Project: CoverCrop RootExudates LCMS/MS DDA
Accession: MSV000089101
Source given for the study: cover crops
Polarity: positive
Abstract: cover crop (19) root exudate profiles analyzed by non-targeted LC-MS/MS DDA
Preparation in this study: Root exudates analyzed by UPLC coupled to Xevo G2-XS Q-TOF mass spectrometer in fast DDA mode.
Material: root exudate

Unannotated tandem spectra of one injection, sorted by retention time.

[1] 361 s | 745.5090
peak mass rel_int
1 172.076 10
2 257.087 8
3 317.157 12
4 331.137 8
5 332.158 8
6 354.234 7
7 410.694 8
8 413.123 15
9 426.267 7
10 470.291 8
11 481.341 7
12 483.341 8
13 515.258 10
14 522.220 14
15 599.423 7
16 618.343 13
17 627.201 9
18 639.463 14
19 677.915 11
20 683.340 12
21 686.119 7
22 701.281 10
23 726.301 12
24 737.009 11
25 745.515 999

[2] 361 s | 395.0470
peak mass rel_int
1 83.090 21
2 109.068 53
3 118.069 24
4 134.092 26
5 138.134 47
6 149.025 999
7 150.030 76
8 150.037 52
9 155.131 24
10 170.997 32
11 171.004 94
12 171.015 74
13 172.007 28
14 185.061 46
15 196.170 33
16 204.108 21
17 207.065 583
18 208.066 25
19 210.156 33
20 229.048 463
21 230.047 41
22 256.198 24
23 261.099 27
24 264.170 23
25 279.102 57
26 290.213 23
27 354.133 28
28 378.162 21

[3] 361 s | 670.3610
peak mass rel_int
1 250.141 333
2 344.267 396
3 370.191 414
4 397.061 666
5 443.255 405
6 464.830 333
7 465.031 387
8 470.674 504
9 471.829 522
10 485.342 936
11 485.845 633
12 496.213 351
13 518.851 414
14 533.396 315
15 539.186 864
16 542.894 396
17 560.663 558
18 575.003 324
19 599.294 315
20 599.353 324
21 605.936 567
22 608.365 360
23 613.445 333
24 647.935 721
25 653.367 304
26 661.927 380
27 662.461 999
28 662.963 937

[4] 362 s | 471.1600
peak mass rel_int
1 195.063 323
2 196.064 21
3 213.075 251
4 281.100 999
5 282.105 83
6 299.110 608
7 300.112 41
8 367.136 421
9 368.140 51
10 368.156 20
11 385.148 431
12 386.152 87

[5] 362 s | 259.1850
peak mass rel_int
1 68.052 23
2 83.091 28
3 95.064 290
4 96.064 39
5 115.018 20
6 119.088 21
7 133.118 20
8 136.930 20
9 143.090 36
10 145.105 20
11 147.117 59
12 150.128 125
13 151.129 21
14 159.116 26
15 160.120 21
16 161.140 35
17 162.141 22
18 171.122 21
19 177.138 999
20 177.147 332
21 178.137 35
22 178.148 74
23 185.133 53
24 187.160 21
25 190.074 30
26 216.096 28
27 241.202 24

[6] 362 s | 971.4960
peak mass rel_int
1 147.068 106
2 175.150 143
3 437.346 704
4 438.348 167
5 439.324 108
6 439.354 152
7 455.347 999
8 455.366 446
9 456.347 292
10 469.337 129
11 473.365 403
12 487.227 157
13 490.679 117
14 627.344 108
15 631.383 403
16 649.395 251
17 807.387 110
18 807.424 507
19 808.442 300
20 810.236 138
21 825.418 602
22 825.449 495
23 826.427 500
24 826.463 178
25 868.318 202
26 881.434 113
27 953.518 152
28 971.490 609

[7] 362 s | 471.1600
peak mass rel_int
1 195.064 298
2 213.074 235
3 281.100 999
4 282.105 91
5 299.110 556
6 300.116 44
7 367.136 431
8 368.137 28
9 368.152 23
10 385.147 394
11 386.148 31
12 386.165 25

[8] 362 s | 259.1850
peak mass rel_int
1 68.052 68
2 95.061 416
3 107.083 32
4 119.018 25
5 129.078 40
6 134.081 35
7 143.080 24
8 145.103 38
9 150.125 100
10 159.117 21
11 161.121 35
12 171.123 29
13 172.120 31
14 177.139 999
15 178.139 38
16 178.151 155
17 178.167 57
18 182.107 22
19 185.133 28
20 191.084 23
21 216.086 26
22 224.105 23
23 241.197 26
24 245.126 43

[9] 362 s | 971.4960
peak mass rel_int
1 261.062 97
2 419.334 178
3 437.337 204
4 438.342 275
5 439.346 83
6 453.328 156
7 455.353 726
8 455.376 275
9 456.352 87
10 473.362 81
11 474.366 88
12 487.352 174
13 537.129 83
14 562.430 83
15 627.356 83
16 630.402 103
17 631.379 121
18 646.384 101
19 653.700 112
20 674.358 110
21 677.680 145
22 807.429 337
23 808.399 83
24 808.434 114
25 825.443 342
26 826.460 160
27 954.467 108
28 971.482 999

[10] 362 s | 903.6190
peak mass rel_int
1 217.189 42
2 425.299 32
3 481.232 28
4 514.308 29
5 527.108 34
6 542.198 27
7 589.370 42
8 612.296 58
9 687.819 38
10 715.001 55
11 715.264 30
12 725.150 42
13 737.634 31
14 741.159 31
15 749.272 32
16 770.435 31
17 774.516 68
18 783.982 28
19 797.457 41
20 842.427 29
21 846.886 43
22 847.357 76
23 854.164 29
24 865.269 48
25 869.496 40
26 889.441 47
27 894.311 27
28 903.619 999

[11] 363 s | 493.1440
peak mass rel_int
1 113.031 58
2 114.099 43
3 116.055 45
4 149.023 153
5 149.032 86
6 161.073 40
7 171.066 173
8 193.049 67
9 195.124 47
10 207.060 109
11 207.068 291
12 229.064 184
13 229.078 196
14 229.133 40
15 235.057 75
16 265.106 999
17 265.116 330
18 266.114 173
19 269.102 549
20 270.107 57
21 287.086 67
22 287.104 54
23 321.088 52
24 321.106 63
25 331.755 42
26 430.302 41
27 435.131 75
28 476.362 44

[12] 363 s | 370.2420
peak mass rel_int
1 93.069 64
2 97.106 60
3 100.115 134
4 114.092 999
5 115.093 87
6 147.054 75
7 148.121 78
8 155.133 135
9 157.109 54
10 197.127 87
11 209.159 57
12 210.149 115
13 210.167 83
14 240.164 54
15 257.050 75
16 260.059 86
17 265.228 75
18 266.223 118
19 269.734 73
20 271.057 81
21 276.738 81
22 295.156 68
23 305.269 57
24 325.093 56
25 327.295 78
26 334.157 105
27 335.247 60
28 336.234 64

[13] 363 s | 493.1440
peak mass rel_int
1 67.058 38
2 68.054 38
3 116.078 47
4 149.021 183
5 149.028 150
6 149.037 71
7 171.059 38
8 182.161 53
9 190.069 70
10 207.068 229
11 229.065 73
12 229.076 102
13 247.081 75
14 264.171 76
15 265.109 999
16 266.094 43
17 266.110 46
18 266.122 39
19 269.102 619
20 270.102 78
21 282.152 38
22 287.092 49
23 407.125 63
24 409.210 38
25 432.294 49
26 435.124 83
27 452.148 70
28 476.269 43

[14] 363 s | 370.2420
peak mass rel_int
1 72.087 198
2 96.083 112
3 97.065 147
4 100.112 131
5 100.118 199
6 114.090 999
7 114.097 599
8 114.105 187
9 115.099 253
10 121.029 112
11 137.069 129
12 142.164 190
13 177.996 149
14 191.078 114
15 203.141 174
16 207.158 221
17 210.153 244
18 213.195 115
19 221.057 135
20 229.196 135
21 266.217 273
22 285.050 190
23 299.055 227
24 309.257 115
25 326.161 126
26 329.179 148
27 343.304 129
28 353.197 118

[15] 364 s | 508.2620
peak mass rel_int
1 114.098 999
2 158.082 277
3 170.119 289
4 196.178 358
5 241.105 270
6 263.042 277
7 316.048 289
8 335.744 333
9 356.052 270
10 359.220 295
11 371.274 314
12 379.769 430
13 383.717 277
14 394.200 553
15 397.318 452
16 408.280 270
17 436.312 848
18 444.837 283
19 490.298 410
20 498.683 283

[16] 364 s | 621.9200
peak mass rel_int
1 114.090 422
2 209.173 190
3 228.163 426
4 315.107 188
5 379.785 152
6 380.275 158
7 436.304 414
8 436.319 260
9 484.859 185
10 492.855 758
11 493.343 194
12 493.361 141
13 493.384 198
14 493.856 201
15 499.178 158
16 521.955 145
17 549.391 476
18 549.409 717
19 549.422 254
20 549.905 999
21 555.906 140
22 556.380 206
23 556.921 166
24 557.368 147
25 557.911 251
26 612.925 382
27 612.944 245
28 613.430 469

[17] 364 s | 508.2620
peak mass rel_int
1 114.091 951
2 135.074 531
3 135.088 562
4 183.028 398
5 183.179 378
6 284.117 679
7 329.151 417
8 335.760 592
9 341.259 437
10 343.230 553
11 381.191 437
12 383.216 553
13 386.231 514
14 391.269 999
15 396.324 543
16 436.313 807
17 437.247 543
18 464.253 475
19 465.326 941
20 490.293 446
21 491.138 471

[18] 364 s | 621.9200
peak mass rel_int
1 114.088 280
2 159.126 170
3 210.149 164
4 228.160 395
5 238.188 226
6 313.152 168
7 323.241 170
8 341.263 188
9 353.122 149
10 408.781 178
11 436.313 300
12 436.808 211
13 454.323 170
14 464.830 186
15 465.323 261
16 492.856 427
17 493.365 235
18 509.729 144
19 524.363 153
20 540.894 202
21 546.272 166
22 549.402 912
23 549.902 999
24 550.406 174
25 556.383 178
26 556.401 337
27 612.935 495
28 613.422 402

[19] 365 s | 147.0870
peak mass rel_int
1 77.038 205
2 77.043 79
3 79.059 99
4 79.072 33
5 80.059 23
6 81.070 26
7 91.054 999
8 92.059 72
9 103.053 106
10 103.062 38
11 104.062 60
12 105.066 187
13 105.072 562
14 106.077 53
15 115.051 112
16 115.057 158
17 116.060 28
18 117.071 645
19 119.088 627
20 120.089 35
21 127.053 30
22 128.064 30
23 128.071 27
24 145.100 24

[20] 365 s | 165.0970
peak mass rel_int
1 67.052 100
2 67.059 155
3 77.042 474
4 79.023 91
5 79.054 283
6 81.070 419
7 91.053 680
8 91.060 916
9 93.068 281
10 93.075 151
11 95.083 133
12 103.056 130
13 104.062 108
14 105.070 999
15 107.052 91
16 107.082 105
17 109.066 283
18 109.076 125
19 109.107 91
20 119.084 662
21 121.098 128
22 123.081 288
23 123.917 91
24 136.082 91
25 139.056 180
26 140.056 114
27 145.100 122
28 147.123 208

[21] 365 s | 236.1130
peak mass rel_int
1 91.055 21
2 119.088 23
3 125.106 24
4 130.076 24
5 133.101 21
6 149.023 45
7 149.032 26
8 154.085 29
9 163.041 41
10 165.068 27
11 179.066 27
12 182.101 26
13 204.084 35
14 206.097 100
15 208.116 23
16 220.109 67
17 220.121 23
18 221.120 999
19 222.127 190
20 234.138 24

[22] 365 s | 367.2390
peak mass rel_int
1 59.049 307
2 135.052 376
3 152.907 300
4 153.010 333
5 153.022 497
6 156.983 691
7 164.050 507
8 165.022 307
9 171.001 813
10 182.999 308
11 183.006 572
12 184.170 379
13 199.024 380
14 201.019 356
15 203.081 300
16 227.154 330
17 237.017 354
18 246.091 415
19 247.059 354
20 267.054 676
21 268.049 330
22 269.053 492
23 285.060 999
24 321.173 565
25 327.154 607
26 327.211 346
27 349.199 715
28 367.241 591

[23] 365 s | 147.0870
peak mass rel_int
1 77.041 300
2 78.045 22
3 79.050 98
4 79.055 310
5 80.057 31
6 91.052 717
7 91.057 737
8 91.063 138
9 92.058 95
10 93.067 50
11 103.052 151
12 103.059 177
13 104.059 150
14 105.071 999
15 106.074 67
16 115.054 286
17 115.063 92
18 116.062 63
19 117.069 659
20 118.075 37
21 118.081 40
22 119.084 650
23 119.091 412
24 120.091 74
25 127.053 32
26 128.063 64
27 129.077 45
28 145.104 45

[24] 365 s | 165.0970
peak mass rel_int
1 65.041 115
2 67.053 185
3 77.037 209
4 77.042 96
5 79.054 447
6 81.068 199
7 81.074 73
8 90.044 65
9 91.054 999
10 93.064 164
11 93.071 251
12 94.083 123
13 95.082 99
14 97.063 115
15 99.079 84
16 105.071 834
17 109.056 104
18 109.072 269
19 109.105 102
20 119.084 476
21 119.090 462
22 121.065 78
23 121.101 182
24 123.090 120
25 136.080 149
26 139.055 176
27 147.120 136
28 163.054 159

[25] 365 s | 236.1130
peak mass rel_int
1 109.099 29
2 167.090 21
3 179.170 29
4 206.086 21
5 206.099 89
6 220.105 31
7 220.122 42
8 221.122 999
9 222.127 126
10 234.134 103

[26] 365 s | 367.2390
peak mass rel_int
1 95.076 312
2 109.071 404
3 121.100 340
4 125.109 290
5 135.080 269
6 151.080 326
7 153.025 380
8 155.005 312
9 156.980 872
10 162.144 432
11 167.066 241
12 169.064 262
13 174.086 368
14 184.083 234
15 193.050 298
16 195.126 439
17 199.029 404
18 200.026 248
19 224.129 255
20 227.185 290
21 247.056 999
22 255.170 418
23 268.049 269
24 285.058 283
25 295.101 361
26 308.154 248
27 308.204 354
28 321.186 361

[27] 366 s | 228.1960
peak mass rel_int
1 70.063 43
2 79.056 32
3 88.073 29
4 88.079 69
5 102.090 33
6 102.095 56
7 107.089 24
8 133.112 32
9 148.093 27
10 157.087 30
11 170.100 44
12 171.101 73
13 171.110 68
14 172.110 82
15 184.109 75
16 184.119 34
17 184.201 22
18 185.121 999
19 186.117 56
20 186.127 142
21 187.052 22
22 198.123 65
23 198.135 34
24 199.135 99
25 200.142 31
26 212.143 33
27 214.154 42
28 226.090 33

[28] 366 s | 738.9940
peak mass rel_int
1 76.081 7
2 105.072 5
3 120.086 6
4 173.060 8
5 245.082 7
6 274.133 8
7 328.260 5
8 363.228 5
9 374.218 5
10 405.230 5
11 421.182 6
12 439.348 5
13 490.284 9
14 553.328 8
15 568.187 7
16 582.197 7
17 597.455 6
18 625.292 8
19 626.674 5
20 660.703 9
21 661.506 14
22 663.203 13
23 678.215 6
24 679.419 8
25 729.996 6
26 730.406 10
27 731.514 13
28 739.004 999

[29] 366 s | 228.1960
peak mass rel_int
1 70.065 55
2 79.061 65
3 88.076 225
4 88.083 41
5 100.961 32
6 102.092 103
7 109.028 39
8 116.057 25
9 141.068 44
10 145.939 37
11 156.089 48
12 168.095 29
13 170.096 51
14 171.102 129
15 171.111 189
16 172.104 73
17 184.113 121
18 184.124 51
19 185.118 999
20 185.126 345
21 186.122 130
22 186.131 75
23 198.129 45
24 199.137 205
25 200.138 43
26 203.180 40
27 213.054 27
28 213.142 34

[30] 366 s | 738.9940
peak mass rel_int
1 86.102 6
2 157.101 6
3 221.084 7
4 259.201 6
5 309.164 5
6 358.104 12
7 371.198 6
8 483.670 5
9 484.679 11
10 497.830 8
11 523.196 17
12 528.339 5
13 550.312 9
14 599.439 6
15 605.417 6
16 618.588 5
17 650.811 5
18 682.497 5
19 693.291 5
20 697.176 7
21 708.954 6
22 725.841 5
23 730.014 8
24 734.788 7
25 739.002 999

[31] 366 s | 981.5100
peak mass rel_int
1 197.096 11
2 428.319 15
3 485.295 21
4 645.376 13
5 659.389 11
6 685.960 19
7 717.968 15
8 737.366 11
9 740.573 17
10 765.694 12
11 784.331 11
12 797.656 11
13 799.130 21
14 803.473 21
15 819.319 19
16 843.447 26
17 852.957 25
18 871.900 18
19 881.329 13
20 911.425 11
21 912.453 18
22 954.361 39
23 963.356 17
24 966.083 29
25 972.579 11
26 973.887 18
27 973.934 13
28 981.500 999

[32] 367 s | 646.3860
peak mass rel_int
1 89.057 65
2 125.103 30
3 133.084 57
4 133.091 94
5 215.129 999
6 216.146 49
7 259.138 32
8 259.154 215
9 259.172 42
10 265.173 37
11 303.181 228
12 303.194 147
13 304.181 47
14 329.106 35
15 345.196 37
16 347.208 79
17 347.222 62
18 479.303 49
19 481.070 40
20 487.270 43
21 490.870 39
22 549.171 30
23 580.157 30
24 611.364 110
25 612.372 48
26 617.993 37
27 622.307 58
28 640.771 60

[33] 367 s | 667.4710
peak mass rel_int
1 114.091 114
2 228.163 98
3 340.264 61
4 341.239 96
5 341.254 75
6 361.777 78
7 472.379 87
8 481.859 86
9 482.379 78
10 483.361 70
11 538.400 90
12 544.200 61
13 544.932 64
14 545.899 61
15 546.927 66
16 550.914 81
17 586.444 78
18 594.935 97
19 594.960 180
20 595.457 233
21 601.952 246
22 602.438 94
23 602.965 87
24 658.479 337
25 658.972 281
26 658.997 227
27 659.486 113
28 667.479 999

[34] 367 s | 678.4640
peak mass rel_int
1 228.165 314
2 323.233 185
3 341.246 346
4 429.221 228
5 449.151 244
6 464.821 393
7 492.856 413
8 493.365 301
9 501.356 231
10 539.906 257
11 549.393 744
12 549.413 218
13 549.897 396
14 550.414 223
15 556.418 191
16 557.381 214
17 557.908 343
18 558.406 343
19 605.943 999
20 606.444 923
21 606.951 221
22 607.459 290
23 612.935 504
24 614.446 228
25 624.424 350
26 669.474 954
27 669.970 991
28 670.474 785

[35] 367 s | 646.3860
peak mass rel_int
1 133.093 62
2 177.128 161
3 208.074 77
4 215.129 999
5 216.133 87
6 259.152 260
7 259.165 88
8 260.155 81
9 303.180 331
10 320.141 77
11 334.107 84
12 347.203 138
13 391.247 104
14 410.299 67
15 431.081 67
16 471.355 91
17 497.191 74
18 523.341 66
19 537.434 78
20 564.324 120
21 603.174 65
22 603.325 70
23 611.362 143
24 627.249 77
25 629.383 128
26 638.494 70
27 638.511 62
28 646.386 138

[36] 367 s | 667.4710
peak mass rel_int
1 228.163 109
2 242.148 95
3 245.192 165
4 268.221 119
5 341.238 122
6 342.255 157
7 358.277 164
8 381.300 91
9 431.834 111
10 453.837 115
11 454.336 160
12 479.862 107
13 481.863 114
14 481.891 89
15 482.363 129
16 509.295 102
17 538.401 126
18 538.445 133
19 545.408 93
20 594.945 313
21 594.965 229
22 594.984 92
23 595.456 251
24 601.945 184
25 602.441 103
26 658.480 999
27 658.987 659
28 659.494 321

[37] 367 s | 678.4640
peak mass rel_int
1 341.250 292
2 358.272 139
3 408.275 151
4 436.320 149
5 436.820 139
6 492.845 239
7 492.865 205
8 503.487 161
9 521.378 211
10 549.398 599
11 549.898 346
12 558.395 125
13 605.940 872
14 606.444 672
15 606.937 195
16 612.440 129
17 612.932 424
18 612.947 119
19 613.425 194
20 613.445 520
21 631.490 165
22 669.466 611
23 669.497 117
24 669.973 999
25 670.423 187
26 670.473 372
27 670.846 201
28 670.973 180

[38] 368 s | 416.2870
peak mass rel_int
1 98.102 315
2 114.094 749
3 147.050 479
4 159.119 342
5 176.074 274
6 199.094 322
7 201.162 671
8 202.090 363
9 210.147 500
10 213.159 301
11 213.204 267
12 246.107 458
13 255.111 267
14 265.242 390
15 271.208 301
16 298.227 356
17 299.208 363
18 313.264 287
19 316.245 335
20 317.202 287
21 319.170 712
22 334.197 527
23 334.238 999
24 351.182 274
25 353.256 301
26 398.165 267
27 398.190 548
28 399.315 267

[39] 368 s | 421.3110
peak mass rel_int
1 93.072 132
2 121.103 259
3 129.070 90
4 137.136 88
5 147.121 180
6 149.024 999
7 149.134 86
8 157.061 96
9 161.140 268
10 164.157 129
11 170.120 121
12 187.150 80
13 189.158 85
14 196.178 80
15 201.164 113
16 207.067 880
17 213.104 90
18 220.141 96
19 224.152 90
20 241.199 82
21 246.112 390
22 247.213 93
23 279.201 83
24 319.240 91
25 349.292 103
26 380.179 171
27 403.053 95
28 403.339 145

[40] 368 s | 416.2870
peak mass rel_int
1 114.091 999
2 121.028 302
3 133.102 877
4 156.112 311
5 165.015 377
6 199.145 292
7 213.048 490
8 214.103 377
9 214.206 330
10 229.092 386
11 229.160 961
12 230.061 471
13 240.069 575
14 240.154 603
15 245.204 358
16 253.107 292
17 253.138 424
18 271.216 358
19 285.747 320
20 313.841 405
21 314.283 330
22 329.183 518
23 334.229 368
24 335.112 434
25 336.244 735
26 367.096 339
27 379.762 339
28 398.311 452

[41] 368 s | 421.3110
peak mass rel_int
1 107.085 183
2 109.100 136
3 121.100 550
4 133.106 158
5 138.051 125
6 148.074 128
7 149.020 480
8 149.028 999
9 157.073 150
10 157.099 180
11 159.116 125
12 177.169 233
13 189.077 150
14 207.063 599
15 213.170 197
16 226.169 144
17 232.143 133
18 239.176 222
19 246.110 522
20 260.203 212
21 267.214 155
22 305.103 190
23 351.265 203
24 380.187 275
25 403.324 319
26 403.342 153
27 404.189 144
28 404.345 172

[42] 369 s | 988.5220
peak mass rel_int
1 141.025 93
2 159.030 126
3 159.036 89
4 237.147 111
5 287.068 117
6 287.084 181
7 317.053 473
8 335.064 108
9 336.064 99
10 353.074 999
11 354.077 195
12 393.177 103
13 437.345 328
14 453.323 102
15 455.349 868
16 455.370 308
17 456.347 162
18 456.361 418
19 469.221 101
20 517.136 101
21 647.391 92
22 709.975 259
23 780.293 94
24 811.316 96
25 923.591 127
26 979.257 132
27 980.262 120
28 983.347 129

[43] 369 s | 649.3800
peak mass rel_int
1 437.343 299
2 438.346 92
3 455.353 999
4 456.356 218
5 473.365 88
6 474.375 38
7 613.391 40
8 631.395 26
9 649.386 113

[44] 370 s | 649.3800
peak mass rel_int
1 141.017 35
2 141.025 31
3 175.158 21
4 425.340 40
5 425.355 25
6 437.341 145
7 437.358 65
8 438.348 64
9 455.355 999
10 456.356 239
11 456.383 33
12 473.364 90
13 473.380 98
14 613.374 25
15 632.374 21
16 641.956 30

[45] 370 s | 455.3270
peak mass rel_int
1 95.089 208
2 109.101 161
3 119.085 194
4 119.091 173
5 133.100 357
6 149.024 320
7 149.129 210
8 150.134 202
9 161.139 218
10 165.130 197
11 175.157 387
12 187.148 327
13 189.165 451
14 203.180 418
15 215.099 340
16 215.160 174
17 219.176 220
18 227.177 219
19 231.061 315
20 249.185 342
21 269.240 218
22 289.218 181
23 321.197 164
24 419.344 301
25 425.348 415
26 437.343 999
27 437.369 437
28 438.347 613

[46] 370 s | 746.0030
peak mass rel_int
1 551.438 5
2 746.010 999

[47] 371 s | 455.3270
peak mass rel_int
1 79.059 155
2 109.100 220
3 114.096 398
4 119.084 226
5 147.121 170
6 149.023 458
7 149.134 238
8 155.139 241
9 173.135 272
10 187.149 223
11 187.158 170
12 189.168 223
13 207.076 846
14 215.092 641
15 215.181 173
16 217.162 160
17 235.179 214
18 247.181 183
19 336.235 291
20 370.287 167
21 396.179 167
22 419.321 226
23 419.337 173
24 420.337 178
25 425.341 261
26 437.343 999
27 438.167 249
28 438.360 201

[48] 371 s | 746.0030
peak mass rel_int
1 367.158 6
2 746.012 999

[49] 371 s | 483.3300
peak mass rel_int
1 100.111 153
2 100.119 117
3 101.127 172
4 114.092 999
5 114.098 378
6 115.098 128
7 155.137 161
8 196.173 203
9 210.152 106
10 220.186 123
11 228.165 222
12 260.890 185
13 266.217 149
14 267.719 98
15 268.221 426
16 276.725 100
17 295.722 89
18 305.266 104
19 323.234 127
20 324.756 107
21 326.289 105
22 352.798 104
23 378.316 123
24 379.311 85
25 409.343 110
26 439.369 174
27 454.331 103
28 474.905 115

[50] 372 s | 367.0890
peak mass rel_int
1 112.117 291
2 114.091 322
3 115.046 260
4 117.142 411
5 123.108 192
6 147.007 192
7 179.075 260
8 180.086 253
9 193.089 308
10 203.147 198
11 205.173 226
12 207.044 342
13 208.059 315
14 208.100 200
15 213.201 547
16 219.106 335
17 255.120 212
18 286.238 260
19 288.145 205
20 322.148 260
21 326.196 281
22 327.180 219
23 331.273 274
24 349.069 595
25 349.201 294
26 349.287 513
27 350.290 999
28 352.163 246

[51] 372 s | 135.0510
peak mass rel_int
1 50.017 68
2 53.023 141
3 53.940 44
4 65.034 44
5 77.040 256
6 78.038 56
7 78.044 46
8 79.050 117
9 79.059 44
10 91.057 224
11 91.062 60
12 92.061 75
13 95.044 119
14 105.069 61
15 107.051 999
16 115.052 56
17 115.059 240
18 120.062 88
19 121.066 46
